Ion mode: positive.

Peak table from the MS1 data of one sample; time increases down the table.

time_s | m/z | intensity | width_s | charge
573 | 102.015 | 4.3e1 | 9 | -
581 | 102.015 | 4.2e1 | 15 | -
582 | 186.962 | 9.7e1 | 2 | -
582 | 154.990 | 4.9e1 | 7 | -
584 | 111.521 | 3.4e1 | 18 | -
585 | 184.984 | 3.6e1 | 3 | -
590 | 186.959 | 1.2e2 | 10 | -
590 | 182.978 | 4.9e1 | 3 | -
590 | 139.990 | 4.6e1 | 25 | -
592 | 184.985 | 3.6e1 | 7 | -
595 | 111.984 | 4.5e1 | 17 | -
596 | 186.959 | 1.1e2 | 63 | -
596 | 154.990 | 4.9e1 | 8 | -
598 | 158.004 | 1.1e2 | 31 | -
600 | 154.986 | 5.1e1 | 5 | -
601 | 184.987 | 3.8e1 | 5 | -
606 | 154.990 | 5.1e1 | 15 | -
606 | 184.983 | 3.6e1 | 5 | -
610 | 139.988 | 4.2e1 | 5 | -
610 | 159.968 | 3.3e1 | 5 | -
611 | 141.962 | 8.1e1 | 46 | -
615 | 184.983 | 3.6e1 | 5 | -
615 | 186.962 | 8.9e1 | 4 | -
623 | 139.990 | 5.2e1 | 29 | -
625 | 128.955 | 6.5e1 | 8 | -
625 | 354.276 | 4.3e1 | 10 | -
626 | 154.990 | 4.9e1 | 11 | -
626 | 184.986 | 4.7e1 | 12 | -
628 | 182.979 | 4.1e1 | 4 | -
628 | 354.282 | 4.2e1 | 17 | -
631 | 182.979 | 4.7e1 | 4 | 1
633 | 354.277 | 3.6e1 | 9 | -
633 | 102.017 | 3.4e1 | 7 | -
634 | 158.004 | 9.9e1 | 48 | -
634 | 128.953 | 6.6e1 | 63 | -
636 | 154.994 | 3.8e1 | 8 | -
637 | 184.986 | 4.5e1 | 4 | -
641 | 154.989 | 4.9e1 | 11 | -
644 | 354.285 | 4.1e1 | 9 | -
650 | 184.987 | 4.6e1 | 17 | -
